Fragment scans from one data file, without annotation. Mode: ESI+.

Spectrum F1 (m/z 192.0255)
strong (>30%): 84.081 84.960 104.108 175.120
medium (5-30%): 72.081 86.097 97.970 133.086 138.907 178.012

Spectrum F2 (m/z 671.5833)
strong (>30%): 102.128 184.074
medium (5-30%): 57.071 59.061 371.165 385.181 577.397 621.423 665.449 669.508

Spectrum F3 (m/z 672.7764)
strong (>30%): 59.061 357.149 371.165 385.181 669.508
medium (5-30%): 83.061 157.085 256.265 625.398 669.427

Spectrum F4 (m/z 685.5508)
strong (>30%): 102.128 184.074
medium (5-30%): 57.071 59.061 371.165 385.180 621.423 665.449 669.507 671.523

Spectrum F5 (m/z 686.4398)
strong (>30%): 184.074
medium (5-30%): 57.071 59.061 357.149 371.165 385.181 533.370 621.423 665.449 669.508

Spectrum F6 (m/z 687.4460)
strong (>30%): 184.074
medium (5-30%): 57.071 71.086 445.317 489.343 533.370 577.397 621.423 665.449 671.523

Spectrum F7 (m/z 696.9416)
strong (>30%): 59.061 371.165 385.181 669.508 685.440
medium (5-30%): 83.061 157.085 256.265 357.149 542.341

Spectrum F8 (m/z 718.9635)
strong (>30%): 102.128 184.074 669.508 685.440
medium (5-30%): 57.071 59.061 371.165 385.181 665.449 709.476

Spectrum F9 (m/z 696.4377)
strong (>30%): 102.128 184.074 669.508 685.440
medium (5-30%): 57.071 59.061 371.165 385.181 621.423 665.449

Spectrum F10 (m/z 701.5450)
strong (>30%): 102.128 371.165 685.440
medium (5-30%): 59.061 74.097 83.061 157.085 625.398 701.550
weak (<5%): 581.370

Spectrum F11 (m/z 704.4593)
strong (>30%): 102.128 184.074 669.508 685.440
medium (5-30%): 57.071 59.061 371.165 385.181 621.423 665.449

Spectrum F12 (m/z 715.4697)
strong (>30%): 102.128 184.074 669.508 685.440
medium (5-30%): 57.071 59.061 371.165 385.181 665.449 709.476

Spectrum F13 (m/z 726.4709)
strong (>30%): 59.061 371.165 385.181 669.508 685.440
medium (5-30%): 83.061 157.085 256.265 357.149 701.550

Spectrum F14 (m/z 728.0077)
strong (>30%): 102.128 184.074 685.440
medium (5-30%): 57.071 59.061 371.165 385.180 669.507 671.523 709.476

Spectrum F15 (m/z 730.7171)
strong (>30%): 102.128 184.074 685.440
medium (5-30%): 57.071 59.061 371.165 385.180 669.507 671.523 709.476

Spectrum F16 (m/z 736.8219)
strong (>30%): 102.128 184.074 685.440
medium (5-30%): 59.061 371.165 385.180 621.423 665.449 671.523 709.476

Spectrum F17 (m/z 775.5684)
strong (>30%): 385.181 669.508 775.573
medium (5-30%): 581.370 759.578
weak (<5%): 358.152 476.303 608.881 630.393

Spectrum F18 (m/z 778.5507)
strong (>30%): 102.128 184.074 669.508 685.440
medium (5-30%): 59.061 371.165 385.181 753.503 759.578 775.573

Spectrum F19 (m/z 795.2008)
strong (>30%): 59.061 371.165 385.181 669.508 685.440 775.573
medium (5-30%): 226.953 256.265 357.149 759.578

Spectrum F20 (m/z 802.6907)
strong (>30%): 102.128 184.074 669.508 685.440
medium (5-30%): 59.061 371.165 385.181 759.578 775.573 782.569

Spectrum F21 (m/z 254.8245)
strong (>30%): 80.949 203.054
medium (5-30%): 82.946 90.056 98.920 148.061
weak (<5%): 84.961 104.108 120.066 175.120

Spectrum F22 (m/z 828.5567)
strong (>30%): 59.061 371.165 385.181 669.508 685.440 759.578 775.573
medium (5-30%): 83.061 256.265 357.149

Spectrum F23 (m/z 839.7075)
strong (>30%): 102.128 184.074 669.508 685.440
medium (5-30%): 59.061 371.165 385.181 759.578 775.573 782.569

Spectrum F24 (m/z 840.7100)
strong (>30%): 59.061 158.965 371.165 669.508 685.440
medium (5-30%): 74.097 107.968 157.085 701.550 776.577

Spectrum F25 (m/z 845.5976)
strong (>30%): 90.977 158.965 385.181 685.440 775.573 839.710
medium (5-30%): 74.097 701.550 731.550
weak (<5%): 795.209

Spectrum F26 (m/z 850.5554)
strong (>30%): 102.128 184.074 669.508 685.440
medium (5-30%): 59.061 371.165 385.181 759.578 775.573 782.569

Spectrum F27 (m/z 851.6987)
strong (>30%): 59.061 371.165 385.180 669.507 671.523 759.578 782.569 839.710
medium (5-30%): 357.149 845.618

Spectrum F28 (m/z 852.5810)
strong (>30%): 102.128 184.074 669.508 685.440
medium (5-30%): 59.061 371.165 385.181 759.578 775.573 782.569

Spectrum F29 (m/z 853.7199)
strong (>30%): 59.061 158.965 371.101 685.440 759.578 839.710
medium (5-30%): 74.097 107.968 581.370 701.550

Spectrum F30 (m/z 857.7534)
strong (>30%): 184.074 685.440
medium (5-30%): 59.061 371.165 385.181 669.508 759.578 775.573 782.569 839.710

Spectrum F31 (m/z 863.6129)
strong (>30%): 59.061 371.165 385.181 669.508 685.440 775.573 839.710
medium (5-30%): 357.149 759.578 845.619

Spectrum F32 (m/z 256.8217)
strong (>30%): 80.949 203.054
medium (5-30%): 82.946 90.056 96.923 98.920 148.061
weak (<5%): 84.961 104.108 175.120

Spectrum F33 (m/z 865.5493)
strong (>30%): 184.074 669.427 685.440
medium (5-30%): 59.061 371.165 385.181 759.578 775.573 782.569 839.710

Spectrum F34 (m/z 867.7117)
strong (>30%): 102.128 371.165 669.508 685.440 775.573
medium (5-30%): 59.061 385.181 759.578 782.569 839.710

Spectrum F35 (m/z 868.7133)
strong (>30%): 59.061 371.165 685.440 782.569 839.710
medium (5-30%): 83.061 157.085 357.149 760.584 808.586

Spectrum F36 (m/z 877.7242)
strong (>30%): 371.165 669.508 685.440 877.729
medium (5-30%): 59.061 157.085 158.965 701.550 839.710 871.578

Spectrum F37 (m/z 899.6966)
strong (>30%): 102.128 371.165 685.440 877.728
medium (5-30%): 59.061 157.085 158.965 701.549 839.710 871.578

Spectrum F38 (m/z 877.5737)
strong (>30%): 59.061 371.165 385.181 669.508 685.440 775.573 839.710
medium (5-30%): 357.149 759.578 845.619

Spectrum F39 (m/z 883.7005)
strong (>30%): 102.128 371.165 685.440 877.729
medium (5-30%): 59.061 157.085 701.550 839.710 867.715 871.578

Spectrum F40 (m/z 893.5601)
strong (>30%): 184.074 685.440 877.729
medium (5-30%): 59.061 371.165 385.181 669.508 759.578 775.573 782.569

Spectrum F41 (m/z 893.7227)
strong (>30%): 102.128 371.165 685.440 877.729
medium (5-30%): 59.061 157.085 701.550 839.710 871.578 893.731

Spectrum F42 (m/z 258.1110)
strong (>30%): 85.029 148.061 163.061 203.054
medium (5-30%): 90.056 106.051 120.066 134.046 145.050 175.120

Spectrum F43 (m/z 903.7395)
strong (>30%): 685.440 877.729 903.744
medium (5-30%): 59.061 158.965 371.165 669.508 701.550 839.710 871.578

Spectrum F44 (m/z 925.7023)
strong (>30%): 102.128 685.440 877.728 903.745
medium (5-30%): 59.061 157.085 158.965 371.165 839.710 871.578

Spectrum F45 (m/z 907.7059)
strong (>30%): 102.128 184.074 685.440 877.728 903.745
medium (5-30%): 371.165 669.427 759.578 775.575 782.569

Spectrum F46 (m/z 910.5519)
strong (>30%): 102.128 184.074 685.440 877.728 903.745
medium (5-30%): 371.165 669.507 759.578 775.575 782.569

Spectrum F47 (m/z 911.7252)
strong (>30%): 102.128 685.440 877.729 903.744
medium (5-30%): 59.061 157.085 371.165 701.550 839.710 871.578

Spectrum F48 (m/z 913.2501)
strong (>30%): 685.440 877.729 903.744
medium (5-30%): 371.165 385.181 669.508 759.578 775.573 839.710 845.619

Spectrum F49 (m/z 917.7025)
strong (>30%): 102.128 184.074 685.440 877.728 903.745
medium (5-30%): 371.165 669.427 759.578 775.575 782.569

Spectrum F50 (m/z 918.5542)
strong (>30%): 877.729 903.744
medium (5-30%): 59.061 371.165 385.181 671.523 759.578 782.569 808.586 839.710

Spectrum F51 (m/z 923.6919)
strong (>30%): 685.440 877.729 903.744
medium (5-30%): 59.061 371.165 489.343 709.476 753.503 782.569 808.586

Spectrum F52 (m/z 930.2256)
strong (>30%): 158.965 385.181 669.508 775.573
medium (5-30%): 841.723 845.619 853.725 891.658 895.736
weak (<5%): 842.734

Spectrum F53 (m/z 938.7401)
strong (>30%): 102.128 685.440 877.729 903.744
medium (5-30%): 59.061 157.085 371.165 701.550 839.710 871.578

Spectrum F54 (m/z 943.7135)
strong (>30%): 102.128 685.440 877.728 903.745
medium (5-30%): 59.061 157.085 371.165 701.549 839.710 871.578

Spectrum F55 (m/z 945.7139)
strong (>30%): 102.128 184.074 685.440 877.729 903.744 929.235
medium (5-30%): 371.165 669.508 775.573 782.569

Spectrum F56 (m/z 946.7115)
strong (>30%): 102.128 685.440 877.729 903.744
medium (5-30%): 59.061 371.165 669.427 701.550 759.578 839.710

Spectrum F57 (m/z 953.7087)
strong (>30%): 685.440 877.729 903.744
medium (5-30%): 59.061 371.165 385.181 669.508 775.573 782.569 839.710

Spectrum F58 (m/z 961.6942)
strong (>30%): 102.128 184.074 685.440 877.729 903.744 929.235
medium (5-30%): 371.165 669.508 775.573 782.569

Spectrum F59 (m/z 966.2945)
strong (>30%): 685.440 877.728 903.745 929.235
medium (5-30%): 59.061 371.165 385.180 669.507 759.578 775.575

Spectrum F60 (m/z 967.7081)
strong (>30%): 102.128 184.074 685.440 877.729 903.744 929.235
medium (5-30%): 371.165 669.508 775.573 782.569

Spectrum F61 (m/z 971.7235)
strong (>30%): 445.317 489.344 533.371 577.397 621.423 665.449 709.476 753.502 797.531 841.558

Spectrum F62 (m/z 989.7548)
strong (>30%): 102.128 685.440 877.728 903.745
medium (5-30%): 59.061 157.085 371.165 701.549 839.710 871.578

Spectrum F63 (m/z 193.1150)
strong (>30%): 84.960
medium (5-30%): 68.983 70.066 84.082 155.902 185.913
weak (<5%): 57.071 66.020 84.045 110.072

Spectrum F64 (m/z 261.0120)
strong (>30%): 85.029 148.061 163.061 203.054
medium (5-30%): 90.056 106.051 120.066 134.046 145.050 175.120

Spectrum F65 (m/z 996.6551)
strong (>30%): 685.440 877.728 903.745 929.235
medium (5-30%): 59.061 90.977 371.165 385.180 669.507 775.575

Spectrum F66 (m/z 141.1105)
strong (>30%): 59.061 64.978

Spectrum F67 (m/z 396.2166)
strong (>30%): 158.965 226.953
medium (5-30%): 64.978 107.967 294.941
weak (<5%): 86.097 355.072

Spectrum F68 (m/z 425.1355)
strong (>30%): 226.953
medium (5-30%): 64.978 107.967 294.941

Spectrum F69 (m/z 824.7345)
strong (>30%): 90.977 158.965
medium (5-30%): 84.960 97.970 226.953
weak (<5%): 98.963 107.967 288.925 581.370 625.397

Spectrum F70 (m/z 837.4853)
strong (>30%): 102.128 184.074
medium (5-30%): 59.061 371.164 385.180 669.508 685.438 759.574 775.574 782.570

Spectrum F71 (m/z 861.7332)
strong (>30%): 59.061 226.953 385.180 669.508 685.438
medium (5-30%): 83.062 107.967 625.397 775.574 839.712

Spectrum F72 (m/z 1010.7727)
strong (>30%): 90.977
medium (5-30%): 158.965 226.953 288.925
weak (<5%): 64.979 107.967 220.936

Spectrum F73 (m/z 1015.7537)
strong (>30%): 90.977
medium (5-30%): 102.128 158.965 184.074 226.953 903.744
weak (<5%): 64.979 107.967 782.570 877.730

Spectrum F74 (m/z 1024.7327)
strong (>30%): 90.977
medium (5-30%): 158.965 226.953 288.925
weak (<5%): 64.979 220.936

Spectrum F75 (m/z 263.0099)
strong (>30%): 80.949 163.061 203.054
medium (5-30%): 82.946 85.029 90.056 96.923 145.050 148.061
weak (<5%): 120.066

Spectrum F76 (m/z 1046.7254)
strong (>30%): 84.960 90.977
medium (5-30%): 97.970 99.987 158.965 288.925
weak (<5%): 58.961 64.979 117.961 220.936

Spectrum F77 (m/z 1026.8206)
strong (>30%): 90.977
medium (5-30%): 102.128 158.965 184.074 226.953 288.925 903.744
weak (<5%): 220.936 782.570 877.730

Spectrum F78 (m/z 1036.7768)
strong (>30%): 90.977
medium (5-30%): 102.128 158.965 184.074 226.953 288.925 903.744
weak (<5%): 220.936 782.570 877.730

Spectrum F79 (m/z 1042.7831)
strong (>30%): 90.977
medium (5-30%): 102.128 158.965 184.074 226.953 288.925 903.744
weak (<5%): 220.936 782.570 877.730

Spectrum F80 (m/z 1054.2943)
strong (>30%): 84.960 90.977
medium (5-30%): 158.965 226.953 288.925
weak (<5%): 64.979 98.963 220.936

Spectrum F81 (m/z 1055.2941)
strong (>30%): 84.960 90.977
medium (5-30%): 158.965 226.953 288.925
weak (<5%): 64.979 98.963 107.967 220.936

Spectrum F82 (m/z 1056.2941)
strong (>30%): 84.960 90.977
medium (5-30%): 158.965 226.953 288.925
weak (<5%): 64.979 98.963 220.936

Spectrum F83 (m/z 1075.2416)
strong (>30%): 84.960 90.977
medium (5-30%): 158.965 226.953 288.925
weak (<5%): 64.979 98.963 100.934 107.967 220.936

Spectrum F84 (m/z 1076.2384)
strong (>30%): 84.960 90.977
medium (5-30%): 97.970 99.987 158.965 226.953 288.925
weak (<5%): 64.979 220.936

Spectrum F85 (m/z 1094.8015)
strong (>30%): 90.977
medium (5-30%): 102.128 158.965 184.074 226.953 288.925 903.744
weak (<5%): 220.936 782.570 877.730

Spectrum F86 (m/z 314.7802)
strong (>30%): 80.949 163.061 203.054
medium (5-30%): 82.946 90.056 96.923 98.920 148.061
weak (<5%): 104.108 120.066

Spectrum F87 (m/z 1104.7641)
strong (>30%): 90.977
medium (5-30%): 102.128 158.965 184.074 226.953 288.925 903.744
weak (<5%): 98.963 220.936 877.730

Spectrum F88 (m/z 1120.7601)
strong (>30%): 84.960 90.977
medium (5-30%): 97.970 99.987 158.965 226.953 288.925
weak (<5%): 64.979 220.936

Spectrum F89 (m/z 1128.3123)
strong (>30%): 90.977
medium (5-30%): 158.965 226.953 288.925
weak (<5%): 64.979 220.936

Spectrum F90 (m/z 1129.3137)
strong (>30%): 90.977
medium (5-30%): 158.965 226.953 288.925
weak (<5%): 64.979 220.936

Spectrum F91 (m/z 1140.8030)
strong (>30%): 84.960 90.977
medium (5-30%): 97.970 99.987 158.965 226.953 288.925
weak (<5%): 58.961 117.961 220.936

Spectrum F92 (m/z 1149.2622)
strong (>30%): 90.977
medium (5-30%): 158.965 226.953 288.925
weak (<5%): 64.979 220.936

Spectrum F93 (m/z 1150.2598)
strong (>30%): 90.977
medium (5-30%): 158.965 226.953 288.925
weak (<5%): 64.979 98.963 100.934 220.936

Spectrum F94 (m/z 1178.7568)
strong (>30%): 84.960 90.977
medium (5-30%): 97.970 99.987 158.965 226.953 288.925
weak (<5%): 64.979 220.936

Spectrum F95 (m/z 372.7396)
strong (>30%): 80.949
medium (5-30%): 82.946 90.056 96.923 98.920 148.061
weak (<5%): 84.961 104.108 120.066 175.120

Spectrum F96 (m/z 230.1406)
strong (>30%): 84.960
medium (5-30%): 99.987
weak (<5%): 58.961 98.963 100.957 117.961 220.936

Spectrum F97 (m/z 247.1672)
strong (>30%): 84.960 90.977
medium (5-30%): 158.965
weak (<5%): 64.979 98.963 220.936

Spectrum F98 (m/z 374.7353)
strong (>30%): 80.949 365.109
medium (5-30%): 82.946 85.029 148.061 163.061 203.054 325.115 366.112
weak (<5%): 145.050

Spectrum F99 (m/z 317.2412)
strong (>30%): 90.977
medium (5-30%): 102.128 158.965 184.074 226.953 288.925
weak (<5%): 64.979 107.967 220.936

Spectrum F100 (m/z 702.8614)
strong (>30%): 84.960 90.977
medium (5-30%): 97.970 99.987 158.965 288.925
weak (<5%): 58.961 64.979 117.961 220.936
